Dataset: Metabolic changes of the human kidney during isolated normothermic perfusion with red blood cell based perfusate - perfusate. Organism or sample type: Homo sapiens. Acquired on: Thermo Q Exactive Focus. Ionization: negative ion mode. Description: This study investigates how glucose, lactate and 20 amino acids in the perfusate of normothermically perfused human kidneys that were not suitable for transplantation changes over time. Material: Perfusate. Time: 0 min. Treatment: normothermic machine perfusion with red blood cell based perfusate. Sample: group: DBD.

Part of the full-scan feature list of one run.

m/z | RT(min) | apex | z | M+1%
109.041 | 12.94 | 1.1e5 | - | -
176.064 | 12.94 | 6.5e4 | - | -
190.035 | 12.94 | 6.1e4 | - | -
194.410 | 12.94 | 6.0e4 | - | -
290.107 | 12.94 | 3.5e4 | - | -
138.935 | 12.94 | 3.2e4 | - | -
115.007 | 12.95 | 2.6e5 | - | -
205.035 | 12.95 | 1.5e5 | - | -
175.005 | 12.95 | 6.2e4 | - | -
353.010 | 12.95 | 3.0e4 | - | -
142.975 | 12.95 | 3.5e4 | - | -
361.947 | 12.95 | 3.2e4 | - | -
153.991 | 12.95 | 3.1e4 | - | -
371.063 | 12.95 | 3.1e4 | - | -
134.865 | 12.95 | 3.0e4 | - | -
305.875 | 12.96 | 8.7e4 | - | -
388.876 | 12.96 | 8.0e4 | - | -
85.029 | 12.96 | 7.2e4 | - | -
315.254 | 12.96 | 4.7e4 | - | -
79.957 | 12.96 | 3.1e4 | - | -
134.973 | 12.96 | 1.5e5 | - | -
149.009 | 12.96 | 5.6e4 | - | -
83.033 | 12.96 | 3.9e4 | - | -
346.918 | 12.96 | 2.9e4 | - | -
76.979 | 12.98 | 4.3e4 | - | -
257.239 | 12.98 | 3.6e4 | - | -
93.981 | 12.98 | 3.2e4 | - | -
139.080 | 12.98 | 2.9e4 | - | -
659.986 | 12.99 | 5.1e4 | - | -
158.969 | 12.99 | 5.0e4 | - | -
174.906 | 12.99 | 4.8e4 | - | -
169.086 | 12.99 | 3.4e4 | - | -
174.899 | 12.99 | 1.1e5 | - | -
270.061 | 12.99 | 4.9e4 | - | -
125.900 | 12.99 | 4.4e4 | - | -
209.030 | 13.00 | 4.3e4 | - | -
329.030 | 13.01 | 5.3e4 | - | -
156.893 | 13.01 | 4.6e4 | - | -
146.025 | 13.01 | 2.8e4 | - | -
80.974 | 13.01 | 2.6e5 | - | -
140.972 | 13.01 | 1.6e5 | - | -
214.910 | 13.01 | 4.3e4 | - | -
294.993 | 13.01 | 3.7e4 | - | -
746.808 | 13.03 | 3.6e4 | - | -
151.061 | 13.03 | 3.1e4 | - | -
202.035 | 13.03 | 4.6e4 | - | -
167.987 | 13.03 | 2.9e4 | - | -
141.062 | 13.04 | 1.5e5 | - | -
191.090 | 13.04 | 3.5e4 | - | -
88.988 | 13.05 | 2.3e5 | - | -
143.023 | 13.05 | 3.2e4 | - | -
403.832 | 13.05 | 2.9e4 | - | -
119.069 | 13.05 | 5.4e4 | - | -
207.014 | 13.05 | 4.0e4 | - | -
173.281 | 13.05 | 3.0e4 | - | -
128.951 | 13.06 | 3.4e4 | - | -
141.063 | 13.06 | 1.1e5 | - | -
140.986 | 13.06 | 6.3e4 | - | -
190.949 | 13.06 | 3.0e4 | - | -
196.864 | 13.07 | 3.1e4 | - | -
347.002 | 13.08 | 3.1e4 | - | -
174.893 | 13.08 | 2.7e5 | - | -
406.840 | 13.08 | 4.7e4 | - | -
125.900 | 13.08 | 4.5e4 | - | -
140.971 | 13.09 | 9.5e4 | - | -
172.088 | 13.09 | 3.1e4 | - | -
158.127 | 13.09 | 2.9e4 | - | -
115.007 | 13.10 | 2.3e5 | - | -
76.970 | 13.10 | 5.3e4 | - | -
125.900 | 13.10 | 3.4e4 | - | -
96.977 | 13.10 | 5.7e4 | - | -
146.025 | 13.11 | 3.4e4 | - | -
548.866 | 13.12 | 2.3e5 | - | -
111.000 | 13.12 | 5.5e4 | - | -
156.893 | 13.12 | 4.0e4 | - | -
210.088 | 13.13 | 3.2e4 | - | -
88.988 | 13.13 | 2.3e5 | - | -
94.990 | 13.13 | 8.1e4 | - | -
115.007 | 13.14 | 2.4e5 | - | -
76.979 | 13.14 | 4.3e4 | - | -
119.070 | 13.15 | 5.0e4 | - | -
125.900 | 13.16 | 5.3e4 | - | -
174.907 | 13.17 | 6.4e4 | - | -
137.996 | 13.17 | 3.9e4 | - | -
348.000 | 13.17 | 2.9e4 | - | -
156.895 | 13.19 | 4.0e4 | - | -
308.900 | 13.19 | 3.8e4 | - | -
182.997 | 13.19 | 3.1e4 | - | -
125.900 | 13.20 | 3.6e4 | - | -
145.050 | 13.20 | 3.3e4 | - | -
123.021 | 13.21 | 9.7e4 | - | -
191.055 | 13.22 | 2.9e4 | - | -
125.900 | 13.23 | 4.6e4 | - | -
172.088 | 13.23 | 3.1e4 | - | -
115.007 | 13.26 | 2.4e5 | - | -
467.047 | 13.26 | 8.1e4 | - | -
445.034 | 13.26 | 4.1e4 | - | -
172.088 | 13.26 | 3.4e4 | - | -
318.360 | 13.27 | 3.9e4 | - | -
119.061 | 13.29 | 2.9e4 | - | -
175.019 | 13.30 | 2.7e5 | - | -
137.035 | 13.30 | 4.1e4 | - | -
76.970 | 13.30 | 5.5e4 | - | -
125.900 | 13.30 | 4.4e4 | - | -
174.908 | 13.31 | 5.3e4 | - | -
118.999 | 13.31 | 4.6e4 | - | -
76.979 | 13.31 | 3.5e4 | - | -
724.827 | 13.31 | 3.0e4 | - | -
149.108 | 13.31 | 3.6e4 | - | -
174.895 | 13.32 | 2.6e5 | - | -
201.123 | 13.32 | 3.2e4 | - | -
125.900 | 13.33 | 3.8e4 | - | -
464.036 | 13.33 | 1.4e5 | - | -
352.924 | 13.34 | 2.0e5 | - | -
175.018 | 13.34 | 2.8e5 | - | -
144.975 | 13.34 | 1.3e5 | - | -
174.893 | 13.35 | 2.2e5 | - | -
115.007 | 13.36 | 2.5e5 | - | -
125.900 | 13.36 | 3.4e4 | - | -
234.379 | 13.36 | 3.1e4 | - | -
145.077 | 13.37 | 3.4e4 | - | -
175.016 | 13.37 | 1.4e5 | - | -
140.972 | 13.37 | 5.4e4 | - | -
119.000 | 13.37 | 5.3e4 | - | -
210.088 | 13.38 | 3.0e4 | - | -
444.032 | 13.38 | 2.7e5 | - | -
287.081 | 13.38 | 2.7e5 | - | -
111.009 | 13.38 | 1.2e5 | - | -
146.025 | 13.39 | 3.0e4 | - | -
140.972 | 13.41 | 4.9e4 | - | -
125.900 | 13.41 | 4.2e4 | - | -
98.972 | 13.42 | 3.2e4 | - | -
159.077 | 13.42 | 3.0e4 | - | -
78.958 | 13.43 | 2.8e5 | - | -
175.019 | 13.43 | 2.7e5 | - | -
174.891 | 13.43 | 1.0e5 | - | -
141.061 | 13.43 | 5.1e4 | - | -
187.098 | 13.43 | 3.1e4 | - | -
351.923 | 13.43 | 2.0e5 | - | -
196.914 | 13.43 | 5.9e4 | - | -
119.070 | 13.43 | 4.2e4 | - | -
188.058 | 13.43 | 3.0e4 | - | -
185.154 | 13.44 | 3.6e4 | - | -
129.019 | 13.45 | 2.7e5 | - | -
191.055 | 13.45 | 3.4e4 | - | -
118.999 | 13.46 | 3.9e4 | - | -
92.034 | 13.48 | 2.0e5 | - | -
96.977 | 13.48 | 6.4e4 | - | -
119.000 | 13.48 | 4.8e4 | - | -
174.894 | 13.49 | 2.6e5 | - | -
140.972 | 13.49 | 4.5e4 | - | -
125.900 | 13.50 | 4.6e4 | - | -
175.005 | 13.51 | 6.3e4 | - | -
119.070 | 13.51 | 5.3e4 | - | -
199.957 | 13.51 | 3.1e4 | - | -
306.875 | 13.52 | 2.9e4 | - | -
174.899 | 13.52 | 6.7e4 | - | -
145.050 | 13.52 | 3.5e4 | - | -
172.088 | 13.52 | 3.4e4 | - | -
175.018 | 13.53 | 2.6e5 | - | -
463.044 | 13.53 | 1.4e5 | - | -
119.069 | 13.53 | 5.2e4 | - | -
76.979 | 13.53 | 3.3e4 | - | -
78.958 | 13.54 | 2.5e5 | - | -
130.060 | 13.54 | 3.0e4 | - | -
96.977 | 13.55 | 6.6e4 | - | -
76.970 | 13.57 | 4.8e4 | - | -
78.958 | 13.57 | 2.4e5 | - | -
154.965 | 13.57 | 3.1e4 | - | -
201.123 | 13.58 | 3.3e4 | - | -
192.911 | 13.58 | 3.1e4 | - | -
78.958 | 13.59 | 2.6e5 | - | -
176.063 | 13.59 | 3.2e4 | - | -
638.005 | 13.60 | 8.4e4 | - | -
174.895 | 13.60 | 2.5e5 | - | -
175.006 | 13.60 | 4.0e4 | - | -
156.894 | 13.60 | 3.5e4 | - | -
158.127 | 13.61 | 3.2e4 | - | -
151.061 | 13.61 | 2.9e4 | - | -
187.097 | 13.61 | 3.0e4 | - | -
140.972 | 13.63 | 3.7e4 | - | -
781.916 | 13.63 | 2.9e4 | - | -
78.958 | 13.65 | 2.5e5 | - | -
318.360 | 13.65 | 2.9e4 | - | -
201.412 | 13.67 | 4.0e4 | - | -
76.970 | 13.70 | 5.9e4 | - | -
140.972 | 13.70 | 3.6e4 | - | -
125.900 | 13.74 | 5.3e4 | - | -
140.972 | 13.74 | 3.3e4 | - | -
174.899 | 13.76 | 6.6e4 | - | -
125.900 | 13.76 | 3.5e4 | - | -
125.900 | 13.79 | 3.6e4 | - | -
78.958 | 13.81 | 2.4e5 | - | -
76.970 | 13.82 | 4.9e4 | - | -
96.977 | 13.83 | 7.0e4 | - | -
90.028 | 13.84 | 3.9e4 | - | -
156.894 | 13.85 | 3.3e4 | - | -
125.900 | 13.86 | 3.6e4 | - | -
161.108 | 13.86 | 3.5e4 | - | -
174.893 | 13.87 | 2.2e5 | - | -
